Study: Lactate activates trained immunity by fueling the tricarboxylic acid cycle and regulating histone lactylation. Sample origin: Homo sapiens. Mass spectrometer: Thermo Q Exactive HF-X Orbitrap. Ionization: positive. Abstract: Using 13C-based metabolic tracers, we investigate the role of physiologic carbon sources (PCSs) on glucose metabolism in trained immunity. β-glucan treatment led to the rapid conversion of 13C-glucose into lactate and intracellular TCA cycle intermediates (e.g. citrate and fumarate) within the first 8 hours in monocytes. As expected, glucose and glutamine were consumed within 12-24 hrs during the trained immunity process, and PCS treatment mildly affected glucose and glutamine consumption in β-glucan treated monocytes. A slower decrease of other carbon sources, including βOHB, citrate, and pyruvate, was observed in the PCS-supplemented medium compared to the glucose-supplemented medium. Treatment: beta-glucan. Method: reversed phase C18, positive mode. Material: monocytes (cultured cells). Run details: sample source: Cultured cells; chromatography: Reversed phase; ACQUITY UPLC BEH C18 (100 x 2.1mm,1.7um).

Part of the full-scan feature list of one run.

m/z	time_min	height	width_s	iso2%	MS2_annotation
340.2839	8.84	5.1e5	12	-
366.3359	8.84	4.8e5	7	-
287.1999	8.84	3.8e5	7	-	C19H27O2+
311.2033	8.84	3.4e5	5	-
258.2786	8.87	1.4e6	7	-	C16H36NO+
310.2371	8.87	3.5e5	7	-
279.2309	8.90	5.8e7	7	2	C18H31O2+
319.2236	8.90	1.3e7	7	1
333.1503	8.90	5.7e5	7	-
261.2208	8.90	5.7e5	7	-
199.1692	8.92	1.7e6	7	-	C12H23O2+
309.2030	8.92	1.2e6	5	-
365.2079	8.92	9.4e5	7	8
287.2211	8.92	6.8e5	5	-	C16H31O4+
291.2313	8.92	3.6e5	7	-	C19H31O2+
387.2498	8.92	3.3e5	13	-
269.2107	8.95	5.5e5	7	-
355.2835	8.95	5.2e5	15	-	C21H39O4+
357.2782	8.95	3.9e5	5	-	C24H37O2+
291.1927	8.95	3.5e5	12	-
327.2310	8.98	1.4e7	10	3
319.2836	8.98	7.6e5	7	-
367.2235	9.01	6.3e6	12	3
285.2207	9.01	1.7e6	10	-
309.2205	9.01	8.5e5	8	-	C22H29O+
359.2127	9.01	6.9e5	5	-
293.2106	9.01	5.1e5	10	-	C18H29O3+
267.2103	9.01	3.5e5	12	-	C20H27+
303.2310	9.04	3.0e7	9	2
343.2236	9.04	1.1e7	9	2	C20H32NaO3+
358.3671	9.04	2.8e6	7	-	C22H48NO2+
258.2423	9.04	9.9e5	7	-	C15H32NO2+
366.2995	9.04	4.9e5	7	-
377.1613	9.04	4.7e5	7	39
237.1846	9.04	4.0e5	7	-
321.2404	9.06	1.9e6	11	-
344.2575	9.06	7.3e5	12	-
360.2526	9.06	6.6e5	7	-	C22H34NO3+
280.2629	9.06	4.7e5	7	-
368.3515	9.06	4.7e5	9	-
320.2567	9.06	3.6e5	9	-
297.2364	9.06	3.5e5	5	-
270.3150	9.10	6.8e6	5	-	C18H40N+
329.2467	9.10	2.8e6	9	2
369.2392	9.10	1.3e6	7	-
395.2760	9.10	1.1e6	9	-
287.2000	9.10	8.3e5	7	-	C19H27O2+
281.2470	9.10	6.4e5	11	-	C18H33O2+
298.2735	9.10	5.5e5	11	-	C18H36NO2+
388.2515	9.10	4.1e5	7	-	C20H38NO4S+
263.2365	9.10	3.9e5	11	-
305.2467	9.13	3.4e6	7	-
345.2403	9.13	1.4e6	11	-
297.2418	9.15	2.3e6	11	-
286.3099	9.15	1.8e6	7	-	C18H40NO+
362.2684	9.15	1.4e6	5	-
353.2660	9.15	5.3e5	9	21
313.2731	9.15	3.4e5	9	-	C19H37O3+
375.2500	9.18	4.9e5	11	-
341.2082	9.18	4.6e5	6	-	C20H30NaO3+
327.2312	9.22	4.2e6	7	-
331.2625	9.22	6.6e5	12	-
283.2627	9.22	3.9e5	11	-
347.2564	9.22	3.9e5	6	-
307.2626	9.25	6.5e5	6	-
293.2470	9.25	4.9e5	8	-	C19H33O2+
391.3411	9.25	4.1e5	8	-
184.0732	9.28	4.0e6	8	-	C5H15NO4P+
385.2730	9.28	7.6e5	8	-	C25H37O3+
228.2319	9.28	5.5e5	8	-	C14H29NO [M+H]+
295.2262	9.31	3.9e5	6	-
290.6093	9.34	1.1e6	10	-
291.6093	9.34	4.3e5	8	-
311.6328	9.35	3.3e6	10	-
312.6326	9.35	2.7e6	10	-
303.6462	9.35	1.4e6	10	-
313.6302	9.35	9.7e5	10	-
311.1344	9.35	8.0e5	10	-
295.6575	9.35	7.4e5	10	-
299.6326	9.39	1.6e6	6	-
300.6327	9.39	1.4e6	6	-
291.6461	9.39	7.9e5	6	-
301.6305	9.39	4.7e5	12	-
283.6576	9.39	4.3e5	6	-
299.1342	9.39	4.0e5	6	-
303.2521	9.41	5.5e6	7	-	MG 14:0, C17H34O4 [M+H]+
285.2418	9.41	3.4e6	7	-	C17H33O3+
287.6326	9.41	3.3e6	7	-
288.6327	9.41	2.5e6	7	-
325.2341	9.41	2.2e6	7	-
279.6464	9.41	1.5e6	8	-
307.2624	9.41	9.6e5	7	-
289.6304	9.41	8.9e5	7	-
287.1342	9.41	8.2e5	8	-
271.6576	9.41	7.0e5	8	-
211.2054	9.41	4.9e5	7	-
336.3252	9.41	3.8e5	7	-
327.2310	9.44	2.6e6	7	-
355.2623	9.44	4.4e5	7	-
312.6403	9.47	1.2e6	7	-
331.2623	9.47	1.2e6	5	-	C22H35O2+
313.6405	9.47	8.5e5	7	-
275.2577	9.47	6.2e5	7	-
304.6542	9.47	5.3e5	7	-
240.0992	9.47	3.8e5	11	-
329.2679	9.50	5.0e5	7	-
280.2627	9.53	3.1e7	5	-
263.2365	9.53	2.7e6	7	-	C18H31O+
245.2260	9.53	5.3e5	14	-
295.2253	9.53	4.2e5	7	-
254.6093	9.53	3.4e5	7	-
275.6328	9.56	3.4e6	6	-
267.6464	9.56	1.5e6	7	-
296.1457	9.56	1.1e6	7	-
276.6332	9.56	7.7e5	7	-
285.6378	9.56	5.9e5	7	-
277.6681	9.56	5.8e5	7	-
275.1346	9.56	5.2e5	7	-
294.6434	9.56	4.5e5	7	-
297.1460	9.56	4.4e5	7	-
379.2834	9.59	2.0e6	7	-	C23H39O4+
303.2311	9.59	1.6e6	5	-
396.3100	9.59	1.0e6	7	-	C23H42NO4+
394.3519	9.59	6.9e5	7	-	C21H48NO5+
344.2576	9.59	4.6e5	5	-
299.2574	9.59	4.5e5	7	-
287.2363	9.59	3.8e5	7	-
377.3253	9.59	3.5e5	7	-	C21H45O5+
327.2310	9.59	3.4e5	7	-
355.2830	9.62	3.6e6	7	-	C21H39O4+
372.3100	9.62	2.4e6	7	-	C21H42NO4+
279.2313	9.62	2.0e6	5	-	C18H31O2+
377.2654	9.62	1.7e6	7	-	C21H38NaO4+
296.2577	9.62	1.4e6	5	-
337.2729	9.62	1.1e6	7	-	C21H37O3+
301.2130	9.62	1.0e6	5	-
267.6171	9.62	8.7e5	7	-
333.1505	9.62	8.7e5	5	-
335.1508	9.62	7.2e5	5	-
288.6405	9.65	2.8e6	7	-
300.2890	9.65	1.5e6	7	-	Palmitoylethanolamide, C18H37NO2 [M+H]+
289.6406	9.65	1.4e6	5	-
321.2414	9.65	9.9e5	7	-	C20H33O3+
280.6542	9.65	8.5e5	5	-
288.1423	9.65	5.7e5	5	-
290.6382	9.65	4.4e5	5	-
256.2628	9.68	4.1e7	5	1	Palmitamide, C16H33NO [M+H]+
278.2448	9.68	5.3e6	5	-
255.2314	9.71	6.8e5	6	-	C16H31O2+
228.2319	9.74	5.9e5	8	-
282.2782	9.76	5.6e8	6	2
353.2648	9.76	3.7e8	5	2
346.2731	9.76	2.0e8	6	-	C22H36NO2+
329.2467	9.76	9.1e7	6	-	C22H33O2+
304.2602	9.76	7.3e7	4	-
351.2284	9.76	5.0e7	4	-
265.2520	9.76	7.5e6	4	-
311.2362	9.76	4.8e6	6	-
327.3363	9.76	2.6e6	8	-
271.2626	9.76	2.1e6	4	-	C17H35O2+
247.2416	9.76	1.8e6	6	-
337.2914	9.76	1.3e6	5	-
283.2723	9.76	8.2e5	4	-
163.1479	9.76	7.7e5	6	-
369.2966	9.76	7.6e5	6	-
281.9570	9.76	7.0e5	4	-
161.1323	9.76	7.0e5	6	-
369.3465	9.76	6.6e5	6	-
207.1377	9.76	4.9e5	4	-
247.1688	9.76	4.7e5	7	-
175.1480	9.76	4.5e5	8	-
391.3404	9.76	4.3e5	6	-
212.2006	9.76	4.1e5	8	-
193.1221	9.76	3.9e5	8	-
288.2859	9.76	3.7e5	5	-
364.3414	9.76	3.6e5	7	-
342.3099	9.76	3.5e5	6	-
331.2831	9.78	2.7e8	5	2
313.2727	9.78	1.3e8	5	2	C19H37O3+
348.3099	9.78	5.4e7	5	-
305.2467	9.78	1.7e7	4	-
239.2365	9.78	1.7e7	5	1
257.2469	9.78	3.7e6	5	-
369.2391	9.78	2.2e6	5	-
287.2360	9.78	1.9e6	4	-
376.3409	9.78	1.6e6	7	-
221.2260	9.78	1.2e6	5	-	C16H29+
341.2676	9.78	8.6e5	4	-
235.1688	9.78	3.8e5	5	-
221.1532	9.78	3.7e5	7	-
322.2732	9.81	8.3e6	5	-	C20H36NO2+
327.2287	9.81	5.4e6	5	10
308.2787	9.81	2.4e6	4	-
359.1654	9.81	9.5e5	4	-
361.2708	9.81	5.2e5	7	-
281.2470	9.83	9.0e6	5	2	C18H33O2+
303.2287	9.83	6.0e6	4	-
263.2363	9.83	4.6e6	5	-
298.2733	9.83	4.2e6	4	-	C18H36NO2+
302.2447	9.83	8.8e5	5	-
344.2609	9.83	8.4e5	5	-
245.2259	9.83	8.0e5	5	-
211.1690	9.83	3.5e5	5	-
379.2807	9.85	3.1e7	4	-
348.2888	9.85	2.5e7	4	-
357.2987	9.85	1.8e7	4	-	MG 18:1, C21H40O4 [M+H]+
353.2449	9.85	1.2e7	4	-
374.3256	9.85	8.6e6	4	-	C21H44NO4+
335.1659	9.85	7.6e6	4	92
331.2627	9.85	7.5e6	6	-	C22H35O2+
339.2883	9.85	7.3e6	4	-
338.3408	9.85	3.0e6	11	2
339.1617	9.85	2.7e6	4	-
228.1954	9.85	2.0e6	5	-	C13H26NO2+
363.2859	9.85	1.5e6	3	-
319.1936	9.85	1.5e6	4	-
360.3225	9.85	1.2e6	4	-
334.1690	9.85	1.2e6	5	-
279.1585	9.85	1.2e6	15	-	C16H23O4+
278.2449	9.85	1.1e6	4	-
323.2568	9.85	1.1e6	8	-
325.2106	9.85	9.2e5	4	-
303.2165	9.85	9.0e5	4	-
341.3040	9.85	8.5e5	10	-
325.2705	9.85	6.2e5	7	-
270.2785	9.85	6.0e5	5	-
283.2628	9.85	5.5e5	5	-
333.1706	9.85	5.1e5	5	-
301.1402	9.85	5.0e5	15	-
242.2110	9.85	3.8e5	5	-
242.2474	9.85	3.7e5	5	-
297.2782	9.85	3.6e5	5	-
307.2624	9.93	2.1e6	5	-
324.2889	9.93	1.9e6	5	-
329.2445	9.93	1.3e6	5	-
361.1815	9.93	9.9e5	5	-
363.1819	9.93	6.5e5	5	-
345.2991	9.93	6.4e5	5	-
337.2704	9.95	6.1e6	5	-
315.2885	9.95	2.1e6	10	-
332.3150	9.95	5.4e5	8	-
367.2809	9.95	4.1e5	5	-
255.2678	9.95	3.3e5	5	-
304.2604	9.98	2.6e6	8	-
328.3202	9.98	2.4e6	6	-
334.3097	9.98	1.3e6	5	-	C22H40NO+
271.2626	9.98	7.5e5	6	-	C17H35O2+
356.2915	9.98	5.7e5	8	-
354.1930	9.98	5.4e5	5	-
284.2939	10.01	1.5e7	6	2
339.2861	10.01	5.8e6	6	-
317.3041	10.01	4.6e6	6	-	C19H41O3+
306.2759	10.01	3.5e6	6	-
283.2625	10.03	3.8e6	6	-
351.3076	10.03	2.7e6	6	-
337.1817	10.03	1.5e6	4	61
305.2444	10.03	1.3e6	6	-
265.2520	10.03	1.1e6	6	-	C18H33O+
380.2086	10.03	9.0e5	4	-
355.1922	10.03	5.7e5	4	-
341.1776	10.03	3.7e5	4	-
382.2038	10.03	3.6e5	4	-
321.2093	10.03	3.3e5	4	-
300.2889	10.03	3.3e5	6	-
310.3096	10.06	5.3e6	6	-
360.2891	10.06	3.2e6	8	-
256.2630	10.06	3.0e6	11	-	Palmitamide, C16H33NO [M+H]+
323.2572	10.06	3.0e6	7	-
391.2830	10.06	1.6e6	6	-
343.2621	10.06	1.2e6	4	-	C23H35O2+
381.2961	10.08	1.3e8	6	3
359.3143	10.08	1.1e8	6	3	MG 18:0, C21H42O4 [M+H]+
341.3038	10.08	4.2e7	6	2
376.3413	10.08	3.3e7	6	-	C21H46NO4+
267.2676	10.08	5.7e6	6	-
285.2781	10.08	1.4e6	6	-
397.2703	10.08	8.2e5	6	-
299.2937	10.08	6.6e5	6	-	C19H39O2+
249.2572	10.08	5.8e5	9	-	C18H33+
371.3147	10.08	4.2e5	6	-	C22H43O4+
365.3225	10.08	3.4e5	7	58
279.1587	10.11	9.9e5	63	-	C16H23O4+
266.2837	10.11	5.4e5	6	-
307.2624	10.11	5.3e5	4	-
163.0752	10.11	4.0e5	32	-
385.3297	10.11	3.6e5	6	-
336.3253	10.13	8.7e6	7	-
377.3241	10.13	5.1e5	5	-
301.1405	10.13	4.6e5	55	-
381.3825	10.13	3.5e5	5	-
379.2594	10.16	1.5e7	5	-
311.2363	10.16	2.3e6	5	-
358.3062	10.16	6.7e5	7	-
381.2660	10.16	4.8e5	7	-
235.1690	10.16	4.1e5	8	-
175.1480	10.16	3.8e5	7	-
295.2625	10.16	3.6e5	7	-
161.1324	10.16	3.6e5	5	-
275.2001	10.16	3.3e5	5	-
219.1742	10.19	8.9e5	7	-	3,5-Di-tert-butyl-4-hydroxybenzyl alcohol, C15H24O2 [M+H-H2O]+
362.3046	10.19	4.0e5	7	-	C23H40NO2+
333.2780	10.22	1.9e7	5	-
350.3046	10.22	1.1e7	5	-	C22H40NO2+
355.2598	10.22	7.4e6	5	-
287.2363	10.22	2.3e6	5	-
269.2259	10.22	5.5e5	7	-
339.2886	10.22	3.5e5	10	-	C21H40O4 [M+H-H2O]+
365.3018	10.25	2.0e6	7	-
298.3099	10.25	8.4e5	9	-	C19H40NO+
343.3199	10.25	5.4e5	5	-
309.2780	10.28	1.3e7	5	-	C20H37O2+
326.3046	10.28	1.0e7	5	-	C20H40NO2+
331.2599	10.28	9.7e6	5	-
263.2365	10.28	2.6e6	5	-	C18H31O+
245.2260	10.28	6.3e5	7	-
353.2655	10.28	5.2e5	15	-
376.3201	10.31	5.8e6	5	-	C24H42NO2+
367.3173	10.31	3.9e6	7	-
381.2755	10.31	3.1e6	5	-
304.2605	10.31	2.5e6	8	-
312.3253	10.31	9.7e5	7	-
334.3074	10.31	7.0e5	9	-
341.1976	10.31	6.9e5	5	-
378.3357	10.31	5.8e5	9	-
329.2420	10.31	5.5e5	5	-
339.1972	10.31	4.7e5	5	-
382.2241	10.31	4.5e5	5	-
380.2238	10.31	4.1e5	5	-
302.2448	10.31	4.1e5	8	-
371.2235	10.31	3.8e5	5	-
357.2080	10.31	3.7e5	5	-
323.2251	10.31	3.4e5	5	-
338.3406	10.33	1.3e8	5	3
360.3225	10.33	7.1e7	5	3
321.3144	10.33	1.2e6	5	-	C22H41O+
365.2125	10.33	7.5e5	5	-
376.2967	10.33	5.2e5	5	-
311.2937	10.33	3.6e5	9	-
383.3986	10.36	3.3e6	7	-
284.2941	10.39	2.9e6	7	-	C18H38NO+
352.3202	10.39	1.4e6	10	-
335.2943	10.39	1.3e6	5	-	C22H39O2+
387.3459	10.39	1.1e6	5	-
357.2757	10.39	6.6e5	7	-
268.2993	10.39	4.1e5	12	-
369.3353	10.39	3.3e5	5	-
229.1408	10.42	5.2e5	49	-
190.0008	10.42	4.2e5	47	-
197.0153	10.42	3.8e5	64	-
352.3568	10.51	3.6e5	6	-
311.2939	10.54	2.0e6	9	-
385.3458	10.57	1.2e6	7	-
354.3360	10.63	4.0e5	5	-
340.3565	10.66	1.7e6	7	-
366.3724	10.69	4.2e6	7	-
388.3544	10.69	1.3e6	7	-
385.3460	10.88	3.7e5	8	-
369.3505	11.52	7.0e6	4	4	C27H45+
398.7608	11.67	4.4e5	6	-
338.3411	11.94	9.9e5	14	3
229.1408	11.94	4.2e5	17	-
282.2786	11.97	1.6e6	14	2
304.2605	11.97	3.7e5	10	-
279.1587	11.97	3.7e5	17	-
229.1408	12.50	3.8e5	26	-
313.2732	12.55	4.5e5	9	-	C19H37O3+
304.2606	12.55	4.1e5	26	-
214.9176	12.70	7.0e5	9	-
247.9034	12.70	6.7e5	7	-
229.8929	12.70	6.3e5	12	-
232.9280	12.70	4.6e5	7	-
190.0386	12.70	3.9e5	9	-
172.0281	12.73	1.3e6	13	-
383.7561	12.73	3.5e5	7	-
265.9392	12.76	4.4e5	11	-
392.7796	12.76	4.4e5	10	-
248.9000	12.79	3.0e6	10	2
246.8620	12.82	1.4e7	6	5
264.8725	12.82	9.2e6	6	4
278.8881	12.82	7.7e6	6	7
190.0008	12.82	6.8e6	6	-
230.8897	12.82	6.1e6	8	3
188.0005	12.82	4.3e6	8	-
160.9532	12.82	4.0e6	8	11
250.8933	12.82	3.4e6	6	20
364.8335	12.82	3.2e6	6	-
282.2787	12.82	2.7e6	27	-
191.9962	12.82	2.7e6	6	-
280.9401	12.82	2.3e6	8	-
294.9194	12.82	2.1e6	9	-
338.3412	12.82	2.0e6	27	-
244.8669	12.82	1.9e6	6	-
287.8884	12.82	1.8e6	6	-
264.9087	12.82	1.7e6	6	-
232.8829	12.82	1.7e6	6	-
296.8986	12.82	1.5e6	6	-
162.0059	12.82	1.5e6	10	-
277.8914	12.82	1.4e6	6	-
245.8653	12.82	1.4e6	6	-
263.8757	12.82	1.3e6	8	-
